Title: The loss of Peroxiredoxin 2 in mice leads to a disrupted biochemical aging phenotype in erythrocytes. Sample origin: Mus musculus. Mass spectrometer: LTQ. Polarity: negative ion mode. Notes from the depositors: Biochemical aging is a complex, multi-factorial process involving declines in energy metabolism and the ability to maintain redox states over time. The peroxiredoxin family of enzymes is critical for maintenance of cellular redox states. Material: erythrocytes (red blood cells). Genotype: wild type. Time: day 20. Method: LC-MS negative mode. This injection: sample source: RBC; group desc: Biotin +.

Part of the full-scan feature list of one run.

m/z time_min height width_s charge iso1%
596.6 0.68 1.8e4 2 - -
620.5 0.68 1.8e4 2 - -
627.3 0.68 1.7e4 5 - -
700.1 0.68 1.7e4 4 - -
145.0 0.69 5.8e5 5 - -
161.0 0.69 2.2e5 6 - -
244.8 0.69 1.8e5 5 1 12
350.6 0.69 1.1e5 2 - -
344.6 0.69 6.0e4 3 1 26
366.6 0.69 5.9e4 2 1 25
173.0 0.69 4.6e4 3 - -
179.1 0.69 3.2e4 4 - -
272.8 0.69 3.1e4 3 - -
106.5 0.69 2.9e4 2 - -
553.4 0.69 2.9e4 4 - -
549.7 0.69 2.9e4 3 - -
517.7 0.69 2.9e4 3 - -
657.3 0.69 2.8e4 3 - -
671.3 0.69 2.8e4 3 - -
660.9 0.69 2.7e4 3 - -
734.3 0.69 2.6e4 4 - -
460.9 0.69 2.6e4 4 - -
503.7 0.69 2.6e4 2 - -
518.6 0.69 2.5e4 3 - -
455.9 0.69 2.5e4 4 - -
679.9 0.69 2.5e4 2 - -
426.0 0.69 2.5e4 4 - -
388.0 0.69 2.4e4 3 - -
568.1 0.69 2.4e4 4 - -
648.1 0.69 2.4e4 3 - -
228.2 0.69 2.4e4 3 - -
468.6 0.69 2.4e4 2 - -
507.7 0.69 2.3e4 2 - -
583.2 0.69 2.2e4 4 - -
122.2 0.69 2.2e4 36 - -
635.8 0.69 2.2e4 4 - -
612.7 0.69 2.2e4 4 - -
542.4 0.69 2.1e4 3 - -
746.6 0.69 2.1e4 3 - -
662.0 0.69 2.1e4 2 - -
346.8 0.69 2.1e4 4 - -
429.7 0.69 2.0e4 4 - -
590.8 0.69 2.0e4 4 - -
609.6 0.69 2.0e4 5 - -
654.2 0.69 2.0e4 5 - -
427.4 0.69 1.9e4 3 - -
546.5 0.69 1.9e4 3 - -
695.8 0.69 1.9e4 4 - -
587.4 0.69 1.8e4 3 - -
189.1 0.69 1.8e4 4 - -
545.4 0.69 1.8e4 4 - -
447.6 0.69 1.8e4 2 - -
391.0 0.69 1.8e4 4 - -
147.1 0.69 1.7e4 4 - -
525.8 0.69 1.7e4 4 - -
728.6 0.69 1.7e4 5 - -
740.6 0.69 1.7e4 3 - -
475.7 0.70 3.9e4 4 - -
436.7 0.70 2.6e4 6 - -
670.3 0.70 2.6e4 3 - -
713.7 0.70 2.5e4 3 1 59
368.8 0.70 2.5e4 4 - -
570.9 0.70 2.4e4 3 - -
873.4 0.70 2.3e4 2 - -
557.9 0.70 2.3e4 4 - -
452.5 0.70 2.3e4 5 - -
683.8 0.70 2.2e4 2 - -
593.8 0.70 2.2e4 5 - -
352.8 0.70 2.0e4 5 - -
691.3 0.70 2.0e4 3 - -
703.5 0.70 2.0e4 5 - -
621.2 0.70 2.0e4 4 - -
688.4 0.70 2.0e4 3 1 58
497.8 0.70 2.0e4 4 - -
548.8 0.70 1.9e4 4 - -
520.6 0.70 1.9e4 4 - -
555.7 0.70 1.9e4 5 - -
589.2 0.70 1.9e4 4 - -
707.4 0.70 1.8e4 2 - -
681.3 0.70 1.8e4 3 - -
559.0 0.70 1.8e4 6 - -
659.2 0.70 1.7e4 3 - -
712.5 0.70 1.7e4 5 - -
151.0 0.70 2.8e5 3 1 6
150.4 0.70 6.7e4 4 - -
453.7 0.70 5.4e4 3 1 35
537.7 0.70 3.3e4 2 - -
268.0 0.70 3.3e4 4 - -
432.9 0.70 3.3e4 5 - -
229.9 0.70 3.3e4 3 - -
516.8 0.70 3.2e4 3 - -
222.2 0.70 3.2e4 3 - -
183.1 0.70 3.1e4 2 - -
491.7 0.70 3.0e4 5 - -
559.7 0.70 3.0e4 3 - -
469.8 0.70 2.9e4 5 - -
576.8 0.70 2.8e4 3 - -
600.7 0.70 2.7e4 4 - -
742.3 0.70 2.7e4 4 - -
664.5 0.70 2.6e4 4 1 69
580.0 0.70 2.5e4 6 - -
837.8 0.70 2.4e4 3 - -
591.7 0.70 2.3e4 3 - -
645.8 0.70 2.2e4 3 - -
735.2 0.70 2.2e4 4 1 54
638.9 0.70 2.2e4 3 - -
275.3 0.70 2.1e4 2 - -
719.4 0.70 2.1e4 2 1 69
650.9 0.70 2.0e4 4 - -
575.4 0.70 2.0e4 3 - -
733.2 0.70 2.0e4 3 - -
681.9 0.70 2.0e4 3 - -
753.2 0.70 1.9e4 2 - -
539.7 0.70 1.9e4 5 - -
840.7 0.70 1.9e4 4 - -
737.1 0.70 1.8e4 5 - -
545.7 0.70 1.8e4 5 - -
477.6 0.70 1.8e4 4 - -
459.6 0.70 1.8e4 6 - -
609.3 0.70 1.7e4 4 - -
641.3 0.70 1.7e4 5 - -
186.1 0.71 1.1e6 3 1 8
232.1 0.71 3.1e5 3 1 12
185.3 0.71 2.7e5 3 - -
270.0 0.71 2.0e5 3 1 13
373.0 0.71 1.2e5 3 - -
285.9 0.71 8.6e4 3 - -
395.1 0.71 6.6e4 3 - -
231.1 0.71 6.4e4 3 - -
353.8 0.71 5.5e4 3 - -
372.1 0.71 5.4e4 2 - -
291.9 0.71 5.4e4 3 - -
276.1 0.71 5.2e4 3 1 19
252.0 0.71 4.5e4 3 1 23
369.8 0.71 3.8e4 3 - -
184.2 0.71 3.4e4 3 - -
662.5 0.71 3.3e4 3 - -
391.8 0.71 3.2e4 4 - -
254.0 0.71 3.2e4 3 - -
678.8 0.71 3.1e4 3 1 66
578.8 0.71 3.0e4 3 - -
124.2 0.71 3.0e4 4 - -
375.8 0.71 2.8e4 3 - -
722.8 0.71 2.7e4 2 - -
597.3 0.71 2.5e4 2 - -
556.6 0.71 2.5e4 5 - -
575.8 0.71 2.4e4 4 - -
640.4 0.71 2.4e4 4 - -
331.8 0.71 2.3e4 3 - -
651.6 0.71 2.3e4 5 - -
558.5 0.71 2.2e4 5 - -
622.9 0.71 2.1e4 3 - -
594.8 0.71 2.1e4 3 - -
696.9 0.71 2.0e4 4 - -
704.5 0.71 2.0e4 5 - -
620.1 0.71 1.9e4 2 - -
732.4 0.71 1.9e4 3 - -
385.8 0.71 1.9e4 4 - -
413.8 0.71 1.8e4 5 - -
567.4 0.71 1.8e4 5 - -
351.8 0.71 1.8e4 4 - -
720.7 0.71 1.8e4 4 - -
632.0 0.71 1.8e4 4 - -
685.5 0.71 1.7e4 4 - -
135.0 0.72 1.3e5 4 - -
269.3 0.72 8.0e4 3 - -
411.1 0.72 4.6e4 3 1 42
452.9 0.72 3.2e4 5 - -
410.0 0.72 2.5e4 2 - -
371.0 0.72 2.1e4 1 - -
298.0 0.72 2.0e4 2 - -
313.8 0.72 1.9e4 2 - -
750.4 0.72 1.9e4 2 - -
496.9 0.72 1.8e4 3 - -
581.6 0.72 1.8e4 3 - -
308.0 0.72 3.9e4 4 - -
510.6 0.72 3.0e4 4 - -
285.2 0.72 2.9e4 4 - -
469.5 0.72 2.8e4 5 - -
718.4 0.72 2.1e4 5 - -
577.5 0.72 2.0e4 4 - -
562.8 0.72 2.0e4 4 - -
675.7 0.72 1.8e4 4 - -
163.1 0.73 2.3e4 6 - -
328.2 0.75 5.8e4 3 - -
306.1 0.76 2.6e5 3 1 16
344.1 0.76 3.3e4 2 - -
130.1 0.77 2.7e4 3 - -
355.1 0.77 4.5e4 3 - -
346.1 0.78 4.4e4 2 1 18
228.1 0.82 3.4e4 3 - -
113.1 0.83 2.4e4 3 - -
288.1 0.89 5.9e4 2 1 14
127.1 0.99 2.6e4 3 1 10
151.1 1.12 3.8e5 3 1 7
196.9 1.12 2.2e4 3 1 14
302.9 1.12 1.8e4 2 1 12
455.0 1.19 2.2e4 2 1 24
135.0 1.22 4.6e4 2 - -
168.0 1.28 8.1e4 2 1 11
